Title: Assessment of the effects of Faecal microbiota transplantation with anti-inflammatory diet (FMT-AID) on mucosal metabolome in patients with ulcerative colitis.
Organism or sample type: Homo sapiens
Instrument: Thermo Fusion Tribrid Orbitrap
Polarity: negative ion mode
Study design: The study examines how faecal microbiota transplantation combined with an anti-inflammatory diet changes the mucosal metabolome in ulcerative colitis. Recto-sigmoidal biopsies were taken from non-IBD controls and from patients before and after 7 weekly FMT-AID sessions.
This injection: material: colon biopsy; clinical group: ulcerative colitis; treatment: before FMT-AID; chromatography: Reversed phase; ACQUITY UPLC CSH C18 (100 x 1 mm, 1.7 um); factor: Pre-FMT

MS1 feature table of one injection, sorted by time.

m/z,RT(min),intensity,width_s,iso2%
316.8875,4.60,7.0e3,46,-
205.0718,4.63,3.5e4,458,-
229.8743,4.63,2.1e4,197,-
222.9848,4.63,1.8e4,236,-
320.0519,4.63,1.5e4,52,-
233.9470,4.63,1.2e4,149,-
116.9308,4.63,9.6e3,37,-
205.9327,4.63,9.4e3,82,-
258.1462,4.63,6.6e3,7,-
337.8885,4.63,5.8e3,21,-
326.1247,4.66,5.4e4,11,-
673.0796,4.66,2.7e4,43,-
299.0635,4.66,1.3e4,7,-
576.8642,4.66,1.0e4,12,-
447.2101,4.66,8.7e3,11,-
595.1423,4.69,4.6e4,9,-
146.9232,4.69,3.5e4,12,-
91.0126,4.69,3.3e4,7,-
611.1368,4.69,2.6e4,16,-
201.1245,4.69,2.4e4,14,-
291.8838,4.69,1.6e4,57,-
170.0458,4.69,1.5e4,300,-
376.0864,4.69,1.3e4,172,-
155.0349,4.69,1.1e4,350,-
224.9993,4.69,8.7e3,46,-
167.0349,4.69,8.6e3,21,-
136.8916,4.69,8.1e3,55,-
315.0852,4.69,7.5e3,48,-
197.0819,4.69,6.7e3,16,-
116.0433,4.69,6.1e3,11,-
158.0822,4.72,8.3e4,14,-
225.0882,4.72,4.1e4,9,-
187.1088,4.72,3.0e4,12,-
89.0255,4.72,1.6e4,32,-
154.0509,4.72,1.3e4,286,-
186.9037,4.72,1.0e4,41,-
433.8717,4.72,8.2e3,50,-
246.9366,4.72,7.7e3,46,-
536.8230,4.72,6.4e3,27,-
427.8588,4.72,5.5e3,14,-
186.0771,4.75,1.9e4,366,-
173.5387,4.75,1.2e4,114,-
458.0614,4.75,1.1e4,226,-
403.8787,4.75,9.8e3,183,-
284.0890,4.75,9.8e3,7,-
396.8913,4.75,8.7e3,48,-
389.0687,4.75,8.7e3,66,-
135.0120,4.75,7.8e3,34,-
145.9416,4.75,7.1e3,21,-
330.8993,4.75,6.9e3,21,-
76.0119,4.75,6.4e3,16,-
267.0736,4.78,7.2e4,9,-
278.1069,4.78,7.1e4,7,-
309.1094,4.78,6.4e4,7,-
572.1152,4.78,6.4e4,21,-
91.0010,4.78,3.6e4,9,-
187.0612,4.78,1.0e4,30,-
268.8686,4.78,1.0e4,50,-
379.0505,4.78,9.3e3,75,-
309.8566,4.78,7.4e3,36,-
448.0878,4.78,6.5e3,11,-
162.9823,4.78,6.4e3,16,-
225.0171,4.78,5.7e3,25,-
246.8866,4.81,2.7e4,352,-
231.1352,4.81,1.4e4,12,-
221.0932,4.81,1.4e4,7,-
227.8944,4.81,9.5e3,163,-
95.0249,4.81,9.1e3,197,-
410.0473,4.81,7.2e3,73,-
174.9307,4.81,7.0e3,41,-
437.9062,4.81,6.4e3,16,-
91.0990,4.81,5.6e3,14,-
403.1448,4.84,4.6e4,9,-
154.9750,4.84,8.7e3,69,-
357.8732,4.84,6.8e3,37,-
329.8387,4.84,5.9e3,14,-
368.1692,4.87,4.7e4,7,-
300.1818,4.87,4.5e4,9,-
454.2310,4.87,2.7e4,9,-
156.0665,4.87,2.0e4,348,-
259.1302,4.87,1.9e4,9,-
423.0019,4.87,1.9e4,50,-
153.0192,4.87,1.9e4,28,-
495.0865,4.87,1.5e4,18,-
404.0155,4.90,4.1e4,7,-
387.0254,4.90,3.5e4,7,-
400.0028,4.90,3.2e4,7,-
371.9012,4.90,2.7e4,186,-
345.1781,4.90,2.1e4,9,-
245.1144,4.90,1.9e4,12,-
143.9330,4.90,1.1e4,169,-
208.9337,4.90,9.7e3,34,-
227.1038,4.90,9.3e3,11,-
143.9352,4.90,8.9e3,163,-
152.0828,4.90,5.3e3,14,-
530.2736,4.93,6.2e4,7,-
464.2503,4.93,4.0e4,7,-
221.1031,4.93,3.6e4,7,-
146.9232,4.93,3.2e4,16,-
318.0288,4.93,2.4e4,5,-
123.0279,4.93,9.2e3,16,-
277.1196,4.96,3.6e4,16,-
88.0403,4.96,2.3e4,11,-
354.0785,4.96,2.0e4,7,-
348.0615,4.96,1.9e4,7,-
352.1040,4.96,1.2e4,11,-
264.0127,4.96,1.1e4,174,-
385.1731,4.96,1.0e4,9,-
215.0926,4.96,8.6e3,34,-
524.9393,4.96,8.2e3,39,-
424.8182,4.96,6.1e3,27,-
153.0556,4.96,6.0e3,23,-
205.0871,4.96,5.8e3,11,-
112.9990,4.99,2.5e4,20,-
275.0887,4.99,2.2e4,7,-
417.1240,4.99,2.1e4,7,-
375.8781,4.99,1.9e4,53,-
102.0195,4.99,1.6e4,421,-
438.0747,4.99,1.2e4,46,-
196.9853,4.99,1.2e4,18,-
478.2421,4.99,1.0e4,7,-
199.0013,4.99,8.6e3,52,-
219.0775,4.99,8.4e3,12,-
174.9604,4.99,7.8e3,23,-
369.8611,5.02,1.2e4,126,-
368.8898,5.02,7.8e3,23,-
241.8922,5.02,7.8e3,57,-
116.0433,5.02,6.9e3,23,-
457.0469,5.02,6.3e3,27,-
334.1410,5.05,2.5e4,11,-
184.0615,5.05,1.5e4,25,-
549.0879,5.05,1.3e4,57,-
142.9531,5.05,1.0e4,52,-
199.0976,5.05,9.0e3,20,-
116.9145,5.05,9.0e3,192,-
237.9078,5.05,8.6e3,50,-
222.9502,5.05,7.9e3,32,-
582.8811,5.05,7.7e3,18,-
588.0752,5.05,7.3e3,53,-
289.8856,5.08,1.7e4,57,-
163.8973,5.08,9.2e3,50,-
446.0721,5.08,7.6e3,28,-
155.8740,5.08,7.1e3,34,-
228.1242,5.08,6.9e3,30,-
749.3820,5.11,2.3e4,7,-
90.9940,5.14,5.5e4,44,-
325.8623,5.14,2.0e4,217,-
89.0151,5.14,1.6e4,28,-
112.9723,5.14,1.0e4,110,-
234.9118,5.14,8.0e3,14,-
189.0768,5.17,2.2e4,11,-
483.2191,5.17,2.0e4,12,-
452.9231,5.17,1.2e4,48,-
320.8865,5.17,9.1e3,147,-
629.0738,5.17,8.7e3,115,-
150.9826,5.17,7.6e3,34,-
322.1411,5.17,7.3e3,7,-
232.9319,5.17,6.9e3,34,-
251.1039,5.20,3.1e4,9,-
112.9991,5.20,2.2e4,14,-
254.9171,5.20,1.0e4,73,-
443.8655,5.20,9.9e3,50,-
306.9192,5.20,8.3e3,48,-
102.9486,5.20,7.4e3,20,-
231.8714,5.20,6.0e3,14,-
335.8911,5.22,7.2e4,201,-
176.0386,5.22,2.5e4,9,-
583.2738,5.22,2.2e4,11,-
196.9850,5.22,1.3e4,20,-
288.1566,5.22,1.2e4,12,-
208.9344,5.22,8.6e3,30,-
173.1183,5.22,7.1e3,16,-
364.1532,5.25,7.2e4,7,-
628.0704,5.25,4.0e4,128,-
482.2162,5.25,3.1e4,7,-
365.8838,5.25,2.5e4,156,-
359.8712,5.25,1.1e4,174,-
196.0615,5.25,7.1e3,32,-
337.8886,5.25,6.9e3,25,-
91.0130,5.28,4.3e4,23,-
202.0333,5.28,3.5e4,9,-
165.0305,5.28,3.3e4,9,-
146.9232,5.28,3.2e4,20,-
247.0138,5.28,3.0e4,9,-
450.0882,5.28,2.5e4,7,-
90.9946,5.28,2.4e4,7,-
261.9783,5.28,1.7e4,7,-
315.0014,5.28,1.6e4,7,-
253.0307,5.28,1.5e4,7,-
89.0333,5.28,1.3e4,23,-
199.9782,5.28,1.1e4,9,-
576.8641,5.28,7.7e3,27,-
162.9823,5.28,7.3e3,57,-
458.8620,5.28,6.8e3,14,-
201.9062,5.28,6.7e3,117,-
140.0117,5.28,5.9e3,9,-
115.0399,5.31,9.9e4,360,-
221.0933,5.31,2.1e4,7,-
124.0403,5.31,2.1e4,469,-
245.1144,5.31,1.4e4,9,-
141.0192,5.31,1.3e4,465,-
136.0403,5.31,1.1e4,405,-
121.9439,5.31,1.1e4,211,-
169.0506,5.31,8.3e3,144,-
218.9635,5.31,7.8e3,43,-
253.0654,5.34,2.1e4,7,-
588.1102,5.34,1.8e4,50,-
167.0328,5.34,1.5e4,7,-
229.1559,5.34,1.4e4,9,-
240.0807,5.34,6.6e3,18,-
251.1138,5.37,2.1e4,9,-
92.0076,5.37,1.3e4,403,-
171.9469,5.37,1.2e4,272,-
466.0523,5.37,8.0e3,67,-
429.1547,5.40,6.0e4,7,-
401.0282,5.40,5.6e4,9,-
394.0107,5.40,5.5e4,9,-
348.0053,5.40,4.6e4,9,-
407.0451,5.40,3.5e4,9,-
469.0156,5.40,3.0e4,7,-
261.0414,5.40,2.7e4,7,-
461.9981,5.40,2.5e4,7,-
351.0135,5.40,2.5e4,7,-
443.9931,5.40,2.4e4,7,-
329.0289,5.40,1.7e4,9,-
326.0471,5.40,1.7e4,7,-
235.1089,5.40,1.6e4,7,-
298.1411,5.40,1.4e4,7,-
475.0325,5.40,1.4e4,7,-
537.0031,5.40,1.3e4,7,-
511.9805,5.40,1.2e4,7,-
293.0523,5.40,1.0e4,7,-
123.0279,5.40,6.6e3,59,-
91.0017,5.43,3.0e4,14,-
277.0654,5.43,1.4e4,11,-
689.0745,5.43,1.1e4,140,-
137.9911,5.43,9.3e3,27,-
167.0349,5.43,7.0e3,53,-
229.0119,5.43,6.0e3,18,-
157.0117,5.46,6.1e4,353,-
91.0128,5.46,4.3e4,11,-
497.1892,5.46,3.7e4,7,-
583.3604,5.46,3.3e4,7,-
174.0020,5.46,2.7e4,114,-
281.1065,5.46,2.0e4,7,-
275.1151,5.46,1.9e4,7,-
196.9851,5.46,1.5e4,18,-
194.9898,5.46,1.0e4,190,-
164.0716,5.46,8.1e3,67,-
246.9365,5.46,5.8e3,14,-
227.1402,5.49,4.5e4,18,-
126.0308,5.49,1.7e4,447,-
302.1359,5.49,7.9e3,12,-
145.9416,5.49,7.7e3,64,-
240.9942,5.52,7.8e4,9,-
227.1038,5.52,4.9e4,9,-
90.9941,5.52,4.8e4,14,-
146.9232,5.52,3.3e4,21,-
732.2886,5.52,2.8e4,7,-
112.9989,5.52,2.3e4,12,-
275.8799,5.52,2.1e4,195,-
328.1879,5.52,9.6e3,7,-
174.9604,5.52,9.5e3,37,-
295.1277,5.52,9.2e3,12,-
159.9793,5.52,5.2e3,16,-
544.2265,5.55,2.4e4,9,-
127.0399,5.55,2.4e4,23,-
219.0875,5.55,1.7e4,11,-
125.0243,5.55,1.2e4,378,-
237.9304,5.55,1.0e4,167,-
150.9826,5.55,8.9e3,20,-
286.9085,5.55,8.8e3,149,-
283.9135,5.55,8.8e3,114,-
116.9144,5.55,8.7e3,39,-
174.9308,5.55,7.0e3,119,-
330.1673,5.55,6.4e3,9,-
295.1400,5.58,3.4e4,7,-
219.0511,5.58,2.8e4,12,-
249.0381,5.58,1.9e4,7,-
464.1710,5.58,1.2e4,7,-
162.9338,5.58,1.1e4,103,-
222.9502,5.58,1.0e4,36,-
476.5579,5.58,8.2e3,55,-
208.0615,5.58,6.6e3,9,-
299.0733,5.58,5.6e3,14,-
146.9611,5.61,5.0e4,419,-
157.0505,5.61,3.2e4,334,-
99.0450,5.61,1.2e4,311,-
176.0353,5.61,8.5e3,83,-
356.8308,5.61,6.6e3,18,-
337.8884,5.61,6.0e3,18,-
275.0321,5.64,2.5e4,7,-
320.0124,5.64,2.0e4,7,-
89.0257,5.64,1.9e4,28,-
161.0818,5.64,1.2e4,20,-
183.0662,5.64,8.7e3,69,-
199.0013,5.64,7.5e3,119,-
201.0769,5.64,7.3e3,20,-
91.0131,5.67,4.5e4,16,-
142.0508,5.67,3.6e4,314,-
192.0302,5.67,1.9e4,14,-
326.0292,5.67,1.8e4,12,-
148.0436,5.67,1.4e4,7,-
332.0812,5.67,1.1e4,41,-
277.8769,5.67,7.5e3,105,-
291.0989,5.70,2.1e4,7,-
189.0768,5.70,8.3e3,9,-
208.9346,5.70,8.3e3,82,-
357.8731,5.70,7.9e3,66,-
163.8973,5.70,7.9e3,80,-
180.8996,5.70,7.0e3,12,-
443.1245,5.70,6.3e3,9,-
161.8940,5.70,6.2e3,12,-
146.9829,5.70,6.0e3,30,-
229.1558,5.73,3.8e4,11,-
668.0962,5.73,1.6e4,99,-
89.0334,5.73,1.5e4,46,-
90.9969,5.73,1.2e4,9,-
174.9604,5.73,9.5e3,21,-
132.0123,5.73,6.3e3,11,-
225.0170,5.73,6.2e3,11,-
322.1410,5.76,4.0e4,11,-
272.9674,5.76,1.5e4,194,-
284.9913,5.76,1.4e4,171,-
284.1618,5.76,1.2e4,9,-
112.9991,5.76,1.0e4,12,-
215.0926,5.76,5.2e3,14,-
253.0468,5.79,6.2e4,12,-
178.9777,5.79,6.1e4,334,-
366.2148,5.79,1.4e4,11,-
673.0794,5.79,8.7e3,21,-
309.8566,5.79,6.9e3,25,-
232.9352,5.79,6.8e3,23,-
462.0671,5.79,6.4e3,21,-
667.0926,5.82,6.8e4,131,-
160.0403,5.82,4.9e4,11,-
204.0303,5.82,4.5e4,9,-
460.1076,5.82,1.7e4,73,-
590.2797,5.82,1.5e4,7,-
322.0026,5.82,1.3e4,9,-
437.8486,5.82,1.1e4,167,-
369.0531,5.82,9.9e3,51,-
268.8686,5.82,8.9e3,160,-
410.0473,5.82,6.5e3,12,-
336.8562,5.82,5.2e3,11,-
146.9232,5.85,3.6e4,18,-
196.9847,5.85,1.4e4,46,-
627.1225,5.85,1.1e4,213,-
588.0753,5.85,6.6e3,30,-
256.0286,5.85,6.2e3,16,-
150.9826,5.88,9.6e3,21,-
327.8594,5.88,9.2e3,27,-
635.4131,5.91,3.5e4,11,-
484.2029,5.91,2.3e4,7,-
139.0148,5.91,9.0e3,39,-
410.1572,5.94,5.9e4,9,-
214.0487,5.94,1.9e4,304,-
656.3629,5.94,1.8e4,9,-
325.9013,5.94,9.6e3,59,-
433.8718,5.94,7.2e3,59,-
389.0687,5.94,6.9e3,32,-
249.9640,5.94,6.2e3,32,-
520.9105,5.94,6.1e3,9,-
342.1673,5.96,1.1e4,7,-
450.0802,5.96,8.5e3,41,-
116.9422,5.96,8.3e3,69,-
497.5691,5.96,7.3e3,23,-
174.9814,5.96,6.9e3,92,-
333.5444,5.96,6.7e3,28,-
316.8876,5.96,6.5e3,21,-
252.9164,5.96,5.7e3,12,-
182.0458,5.99,9.1e4,9,-
250.0334,5.99,3.8e4,7,-
281.1120,5.99,2.8e4,9,-
206.0447,5.99,1.5e4,14,-
379.0506,5.99,7.8e3,35,-
228.1243,5.99,7.5e3,53,-
84.9905,5.99,7.0e3,35,-
240.9030,6.02,8.1e3,126,-
168.9907,6.05,6.1e3,12,-
146.9829,6.05,6.0e3,25,-
489.5715,6.08,1.4e4,181,-
176.9521,6.08,1.2e4,249,-
139.0399,6.08,1.1e4,94,-
289.9343,6.08,1.0e4,167,-
189.0769,6.08,7.7e3,11,-
106.0192,6.08,6.2e3,12,-
91.0126,6.11,4.7e4,12,-
90.9947,6.11,3.4e4,14,-
385.8738,6.11,1.3e4,220,-
218.9635,6.11,8.8e3,59,-
111.0450,6.11,6.2e3,18,-
159.9792,6.11,6.1e3,25,-
304.9141,6.14,6.4e4,233,-
91.0131,6.14,3.8e4,14,-
179.0560,6.14,1.8e4,261,-
295.1400,6.14,1.4e4,7,-
198.0408,6.14,8.6e3,23,-
254.9171,6.14,8.3e3,82,-
410.0472,6.14,7.1e3,9,-
